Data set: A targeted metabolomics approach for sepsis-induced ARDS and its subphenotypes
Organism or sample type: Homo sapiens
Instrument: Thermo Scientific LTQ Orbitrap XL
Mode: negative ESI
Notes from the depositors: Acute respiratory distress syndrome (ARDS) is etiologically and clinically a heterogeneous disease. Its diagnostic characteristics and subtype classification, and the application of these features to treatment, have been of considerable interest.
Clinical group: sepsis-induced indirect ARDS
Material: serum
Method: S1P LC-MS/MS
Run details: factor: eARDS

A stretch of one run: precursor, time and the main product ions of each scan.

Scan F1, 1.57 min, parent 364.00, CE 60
strong (>30%): 77.18 77.19 93.40 105.68 115.29 115.31 115.32 145.93 164.93 194.05

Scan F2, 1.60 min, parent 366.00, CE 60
strong (>30%): 93.40 105.69 115.28 115.30 115.32 145.93 194.05 251.99 307.12 366.09

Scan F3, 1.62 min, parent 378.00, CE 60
strong (>30%): 174.96 194.05 262.02
medium (5-30%): 105.68 115.30 115.31 145.92 146.02 168.99 252.00

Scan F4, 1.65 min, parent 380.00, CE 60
strong (>30%): 174.96 194.05
medium (5-30%): 93.40 105.69 115.29 115.31 115.33 145.93 252.00 332.10

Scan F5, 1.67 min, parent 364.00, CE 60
strong (>30%): 93.41 105.69 105.69 115.31 115.32 145.94 158.98 164.93 194.05 307.12

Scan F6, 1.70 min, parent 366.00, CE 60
strong (>30%): 93.42 105.69 115.31 115.33 145.94 194.05 251.99 366.09
medium (5-30%): 105.70 145.97

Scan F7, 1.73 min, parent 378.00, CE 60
strong (>30%): 168.99 174.96 194.05
medium (5-30%): 105.69 115.31 145.94 146.04 262.02 332.10 376.10

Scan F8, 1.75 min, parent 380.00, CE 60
strong (>30%): 174.96 194.05
medium (5-30%): 77.19 105.69 115.31 115.31 115.33 145.94 252.00 332.10

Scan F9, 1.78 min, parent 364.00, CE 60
strong (>30%): 77.20 93.40 101.36 105.70 115.32 145.95 158.98 164.93 194.05 307.12

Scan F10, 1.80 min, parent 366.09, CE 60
strong (>30%): 366.09
medium (5-30%): 77.19 93.40 105.69 115.29 115.31 115.33 145.94 194.05 251.99

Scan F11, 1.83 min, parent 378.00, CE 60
strong (>30%): 146.05 163.05 168.99 174.96 194.05 211.02 264.08 332.10 376.10
medium (5-30%): 304.11

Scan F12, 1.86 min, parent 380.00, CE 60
strong (>30%): 174.96 194.05 332.10
medium (5-30%): 77.19 93.40 105.69 115.29 115.31 115.33 145.93

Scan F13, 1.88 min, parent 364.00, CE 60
strong (>30%): 105.69 115.32 145.95 146.03 158.98 164.93 166.92 194.05 217.08 261.07

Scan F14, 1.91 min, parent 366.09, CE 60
strong (>30%): 366.09
medium (5-30%): 105.69 115.31 145.94 194.05
weak (<5%): 77.20 93.40 93.41 115.33 251.99

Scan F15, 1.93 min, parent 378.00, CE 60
strong (>30%): 174.96 194.05 332.10
medium (5-30%): 105.69 115.31 145.94 146.02 168.99 262.02 341.10

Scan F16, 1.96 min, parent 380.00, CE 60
strong (>30%): 174.96 194.05 332.10
medium (5-30%): 77.19 93.40 105.69 115.28 115.31 115.33 145.94

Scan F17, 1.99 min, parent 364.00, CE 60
strong (>30%): 93.40 105.69 115.28 115.31 115.33 145.94 146.05 158.98 164.93 194.05

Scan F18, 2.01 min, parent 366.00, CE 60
strong (>30%): 366.09
medium (5-30%): 77.19 93.40 105.69 115.31 145.94 179.03 194.05 251.99 307.12

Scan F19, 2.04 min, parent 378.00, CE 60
strong (>30%): 168.99 174.96 194.05
medium (5-30%): 115.31 145.94 146.05 211.02 262.02 341.10 376.25

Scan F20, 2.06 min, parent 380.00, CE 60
strong (>30%): 174.96 194.05
medium (5-30%): 93.41 105.70 115.32 115.34 145.95 145.98 233.04 333.09

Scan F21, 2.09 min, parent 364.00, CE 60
strong (>30%): 146.05 362.10
medium (5-30%): 105.69 115.31 145.95 147.05 158.98 164.93 212.01 213.01

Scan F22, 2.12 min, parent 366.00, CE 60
strong (>30%): 366.09
medium (5-30%): 77.20 93.41 105.70 115.30 115.32 115.34 145.94 194.05 251.99

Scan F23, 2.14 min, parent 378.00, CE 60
strong (>30%): 146.05 174.96 194.05 211.02
medium (5-30%): 115.32 145.95 168.99 262.02 341.10 376.25

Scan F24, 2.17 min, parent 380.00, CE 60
strong (>30%): 174.96 194.05
medium (5-30%): 93.41 105.69 115.29 115.32 115.34 145.95 233.04 333.09

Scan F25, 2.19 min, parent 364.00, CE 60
strong (>30%): 115.31 146.05 158.98 164.93 178.09 194.05 226.09 241.14 285.13 317.15

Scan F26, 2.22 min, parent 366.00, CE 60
strong (>30%): 366.09
medium (5-30%): 77.19 93.40 105.69 115.31 115.33 145.94 194.05 251.99 307.12

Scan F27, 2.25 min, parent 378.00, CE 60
strong (>30%): 174.96 194.05 376.25
medium (5-30%): 93.40 105.69 115.31 145.94 168.99 262.02 341.10

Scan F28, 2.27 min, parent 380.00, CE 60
strong (>30%): 174.96 194.05
medium (5-30%): 101.35 105.69 105.69 115.31 115.31 145.93 145.95 252.00

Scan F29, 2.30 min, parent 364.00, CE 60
strong (>30%): 77.19 93.40 105.69 115.28 115.31 115.33 145.94 158.98 164.93 194.05

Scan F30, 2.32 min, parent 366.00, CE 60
strong (>30%): 366.09
medium (5-30%): 77.20 105.68 115.28 115.30 115.30 145.92 194.05 251.99 307.12

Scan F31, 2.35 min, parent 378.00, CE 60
strong (>30%): 174.96 194.05 341.10 376.25
medium (5-30%): 105.68 115.30 145.93 168.99 262.02 378.20

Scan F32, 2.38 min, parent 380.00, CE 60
strong (>30%): 174.96 194.05
medium (5-30%): 93.40 105.68 115.28 115.30 145.93 341.10 342.11 378.20

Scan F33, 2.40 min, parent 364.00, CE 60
strong (>30%): 77.18 93.39 105.69 115.31 145.94 158.98 164.93 166.92 194.05 307.12

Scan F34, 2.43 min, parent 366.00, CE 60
strong (>30%): 105.69 115.31 145.94 366.09
medium (5-30%): 93.40 115.28 115.33 145.91 251.99 307.12

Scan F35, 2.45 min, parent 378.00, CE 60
strong (>30%): 174.96 194.05 341.10 376.25
medium (5-30%): 115.31 168.99 247.09 262.02 342.11 375.25

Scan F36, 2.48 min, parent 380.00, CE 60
strong (>30%): 174.96 194.05 341.10 342.11
medium (5-30%): 93.40 105.69 115.31 115.33 145.95 378.20

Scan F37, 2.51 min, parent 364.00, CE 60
strong (>30%): 93.40 93.41 101.36 105.69 115.31 145.94 158.98 164.93 194.05 307.12

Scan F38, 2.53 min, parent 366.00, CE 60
strong (>30%): 366.09
medium (5-30%): 93.40 105.69 115.29 115.31 115.32 115.33 145.94 194.05 251.99

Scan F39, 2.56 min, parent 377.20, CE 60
strong (>30%): 174.96 341.10 377.20
medium (5-30%): 105.69 115.32 145.94 168.99 194.05 262.02 373.61

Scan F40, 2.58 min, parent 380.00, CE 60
strong (>30%): 174.96 194.05 378.20
medium (5-30%): 93.40 105.69 115.29 115.31 115.33 145.94 341.10

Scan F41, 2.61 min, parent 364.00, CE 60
strong (>30%): 105.69 115.31 115.32 115.33 145.94 158.98 164.93 166.92 194.05 307.12

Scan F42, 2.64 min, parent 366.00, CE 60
strong (>30%): 105.69 115.31 115.33 145.94 366.09
medium (5-30%): 77.20 93.40 93.41 115.28 307.12

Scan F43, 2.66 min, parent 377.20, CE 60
strong (>30%): 375.25 377.20
medium (5-30%): 194.05 285.13 341.10
weak (<5%): 105.69 115.31 145.94 168.99 174.96

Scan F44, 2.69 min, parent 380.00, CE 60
strong (>30%): 174.96 194.05 378.20
medium (5-30%): 93.41 105.70 115.32 115.34 145.95 341.10 342.10

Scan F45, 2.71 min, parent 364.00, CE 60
strong (>30%): 93.41 101.36 105.70 115.30 115.32 115.34 145.92 145.95 158.98 164.93

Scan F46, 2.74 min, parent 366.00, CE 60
strong (>30%): 77.20 93.41 105.70 115.32 115.35 145.96 366.09
medium (5-30%): 101.36 115.30 307.12

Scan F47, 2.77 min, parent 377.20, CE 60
strong (>30%): 174.96 377.20
medium (5-30%): 77.21 105.70 115.30 115.32 115.35 145.96 168.99 194.05

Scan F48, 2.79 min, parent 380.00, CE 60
strong (>30%): 174.96 194.05 378.20
medium (5-30%): 93.42 105.70 105.71 115.30 115.32 115.34 145.95

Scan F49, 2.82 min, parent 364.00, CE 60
strong (>30%): 77.19 93.40 101.36 105.69 115.31 115.33 145.95 158.98 164.93 307.12

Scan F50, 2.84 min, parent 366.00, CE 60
strong (>30%): 105.69 115.32 145.95 159.03 366.09
medium (5-30%): 93.41 115.34 145.98 193.12 307.12

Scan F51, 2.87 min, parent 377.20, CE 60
strong (>30%): 377.20
medium (5-30%): 77.21 93.41 105.69 115.31 115.34 145.95 168.99 174.96 194.05

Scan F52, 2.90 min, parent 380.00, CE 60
strong (>30%): 174.96 194.05
medium (5-30%): 77.19 93.41 101.35 105.69 115.31 145.95 373.62 378.20

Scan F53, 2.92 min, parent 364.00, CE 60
strong (>30%): 93.40 105.69 105.69 115.31 115.31 145.94 158.98 164.93 297.18 307.12

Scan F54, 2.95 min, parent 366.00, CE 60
strong (>30%): 105.68 115.30 145.93 159.03 193.12 307.12 366.09
medium (5-30%): 77.19 93.40 115.33

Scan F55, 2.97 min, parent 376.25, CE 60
strong (>30%): 376.25
medium (5-30%): 168.99 174.96 194.05
weak (<5%): 105.68 105.68 115.29 115.30 145.92 373.56

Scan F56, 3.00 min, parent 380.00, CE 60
strong (>30%): 174.96
medium (5-30%): 93.39 105.68 115.30 145.92 194.05 233.03 317.21 321.13 335.22

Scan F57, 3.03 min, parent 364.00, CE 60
strong (>30%): 77.19 101.33 105.68 115.29 115.30 145.92 158.98 164.93 307.12 362.22

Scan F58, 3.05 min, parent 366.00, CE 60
strong (>30%): 159.03 366.09 366.19
medium (5-30%): 93.40 96.96 105.68 115.31 115.32 145.93 307.12

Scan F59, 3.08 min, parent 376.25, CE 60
strong (>30%): 376.25
weak (<5%): 93.39 93.41 105.69 115.30 115.32 115.34 145.95 174.96 261.07

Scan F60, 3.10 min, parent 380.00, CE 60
strong (>30%): 174.96
medium (5-30%): 77.19 77.20 93.40 105.69 115.29 115.31 115.33 145.94 194.05

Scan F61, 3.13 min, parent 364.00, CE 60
strong (>30%): 77.19 77.20 93.40 101.35 105.69 115.29 115.31 115.33 145.94 362.23

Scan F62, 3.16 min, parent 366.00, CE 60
strong (>30%): 66.05 105.69 115.31 115.32 115.33 145.94 159.03 307.12 366.09
medium (5-30%): 145.93

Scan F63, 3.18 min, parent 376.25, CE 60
strong (>30%): 376.25
weak (<5%): 77.19 93.40 105.68 105.69 115.31 115.33 145.93 145.94 174.96

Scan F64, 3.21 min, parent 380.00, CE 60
strong (>30%): 66.05 77.19 93.40 101.34 105.69 115.31 145.93 174.96 190.61 373.60

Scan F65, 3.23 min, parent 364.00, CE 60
strong (>30%): 66.05 77.19 86.34 93.40 101.35 105.69 115.31 145.93 190.61 362.23

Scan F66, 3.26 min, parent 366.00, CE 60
strong (>30%): 77.18 77.19 93.38 93.40 105.69 115.29 115.31 145.94 307.12 366.09

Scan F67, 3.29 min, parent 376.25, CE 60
strong (>30%): 93.40 105.69 115.31 115.33 145.94 168.99 174.96 321.13 351.22 376.25

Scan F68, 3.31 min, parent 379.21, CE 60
strong (>30%): 121.03 174.96 321.13 379.21
medium (5-30%): 105.70 115.32 115.34 145.95 194.05 351.22

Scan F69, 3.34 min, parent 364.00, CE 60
strong (>30%): 77.19 93.41 105.70 115.30 115.32 115.34 145.96 307.12 349.17 362.23

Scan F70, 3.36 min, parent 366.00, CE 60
strong (>30%): 93.41 105.69 115.30 115.32 115.34 145.95 307.12 349.17 364.23 366.09

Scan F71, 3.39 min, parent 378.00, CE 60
strong (>30%): 121.03 141.09 174.96 321.13
medium (5-30%): 88.98 168.99 194.05 245.12 311.07 376.25

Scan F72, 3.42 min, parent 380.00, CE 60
strong (>30%): 121.03 141.09 174.96 194.05 253.11 311.07 321.13
medium (5-30%): 105.69 145.95 245.12

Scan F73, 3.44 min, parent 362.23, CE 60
strong (>30%): 115.32 222.16 237.11 294.18 307.12 362.23
medium (5-30%): 93.41 105.70 145.96 236.10

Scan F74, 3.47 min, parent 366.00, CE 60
strong (>30%): 105.70 145.95 307.12 364.23 366.09
medium (5-30%): 115.32 115.32 115.33 145.96 349.17

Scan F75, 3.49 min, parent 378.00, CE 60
strong (>30%): 174.96
medium (5-30%): 77.20 93.42 105.70 115.33 145.96 168.99 194.05 311.07 321.13

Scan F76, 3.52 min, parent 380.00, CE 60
strong (>30%): 174.96
medium (5-30%): 93.41 105.70 115.31 115.32 115.34 145.96 194.05 311.17 321.13

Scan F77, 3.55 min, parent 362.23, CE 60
strong (>30%): 362.23
medium (5-30%): 158.98 307.12
weak (<5%): 93.42 105.70 115.33 115.35 145.96 297.15 349.17

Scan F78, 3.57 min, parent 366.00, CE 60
strong (>30%): 105.70 115.33 120.01 145.96 288.20 297.15 307.12 349.17 364.23 366.09

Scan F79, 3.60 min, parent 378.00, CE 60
strong (>30%): 174.96
medium (5-30%): 77.20 93.41 101.36 105.69 115.32 115.34 145.95 194.05 311.17

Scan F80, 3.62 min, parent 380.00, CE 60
strong (>30%): 174.96
medium (5-30%): 77.20 93.42 105.70 115.30 115.32 115.35 145.96 194.05 311.17

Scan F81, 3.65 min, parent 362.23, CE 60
strong (>30%): 307.12 362.23
medium (5-30%): 77.21 105.69 115.31 115.34 145.95 158.98 297.15 349.17

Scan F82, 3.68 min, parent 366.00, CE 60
strong (>30%): 105.69 115.32 145.95 307.12 349.17 364.23 366.09
medium (5-30%): 78.96 93.41 115.30

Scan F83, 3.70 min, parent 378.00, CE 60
strong (>30%): 174.96
medium (5-30%): 93.41 101.36 105.69 115.29 115.32 115.33 145.95 168.99 311.17

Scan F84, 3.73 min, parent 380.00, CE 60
strong (>30%): 174.96
medium (5-30%): 66.05 77.20 93.41 105.69 115.32 120.01 145.94 194.05 311.17

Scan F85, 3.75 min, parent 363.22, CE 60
strong (>30%): 307.12 363.22
medium (5-30%): 105.69 115.32 141.99 145.95 158.98 277.12 297.15 349.17

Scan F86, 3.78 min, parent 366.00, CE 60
strong (>30%): 78.96 141.99 145.95 177.16 277.12 297.15 307.12 349.17 364.23 366.09

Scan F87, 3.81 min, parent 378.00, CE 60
strong (>30%): 174.96
medium (5-30%): 93.41 105.69 115.31 115.32 115.34 145.95 168.99 311.17 373.63

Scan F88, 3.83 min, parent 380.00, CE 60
strong (>30%): 174.96
medium (5-30%): 77.20 77.21 93.41 105.69 115.32 115.34 145.95 194.05 311.17

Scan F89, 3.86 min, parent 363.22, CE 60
strong (>30%): 307.12 363.22
medium (5-30%): 78.96 105.69 115.31 115.33 145.94 158.98 297.15 349.17

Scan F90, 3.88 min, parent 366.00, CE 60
strong (>30%): 78.96 297.15 307.12 349.17 364.23 366.09 366.22
medium (5-30%): 115.32 145.94 364.22

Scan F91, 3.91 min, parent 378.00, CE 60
strong (>30%): 174.96
medium (5-30%): 93.41 105.69 115.32 115.32 145.95 162.95 168.99 194.05 311.17

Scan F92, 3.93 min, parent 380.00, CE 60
strong (>30%): 174.96
medium (5-30%): 105.70 115.32 115.33 115.35 145.96 145.99 194.05 233.08 311.17

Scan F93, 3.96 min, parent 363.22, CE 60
strong (>30%): 307.12 349.17 363.22
medium (5-30%): 78.96 105.70 158.98 214.11 277.12 277.14 297.15

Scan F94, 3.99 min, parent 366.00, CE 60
strong (>30%): 78.96 307.12 349.17 364.23 366.09
medium (5-30%): 105.70 115.33 145.96 297.15 366.24

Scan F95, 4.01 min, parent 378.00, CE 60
strong (>30%): 105.70 115.33 145.97 168.99 174.96 311.17 378.24
medium (5-30%): 78.96 93.42 115.35

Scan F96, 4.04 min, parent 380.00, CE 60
strong (>30%): 115.34 145.97 174.96 233.08 311.17
medium (5-30%): 93.42 105.70 115.31 115.36 378.24

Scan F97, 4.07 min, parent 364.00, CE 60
strong (>30%): 78.96 297.15 307.12 349.17 364.23
medium (5-30%): 115.33 145.97 158.98 214.11 277.14

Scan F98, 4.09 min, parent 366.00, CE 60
strong (>30%): 78.96 307.12 349.17 364.22 366.24
medium (5-30%): 105.70 115.33 145.96 297.15 366.09

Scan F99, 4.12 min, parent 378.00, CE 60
strong (>30%): 168.99 174.96 311.17
medium (5-30%): 78.96 115.32 115.34 145.97 162.95 376.22 378.24

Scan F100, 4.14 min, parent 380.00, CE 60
strong (>30%): 174.96 311.17
medium (5-30%): 93.42 105.70 115.33 145.96 194.05 233.08 312.17 378.24
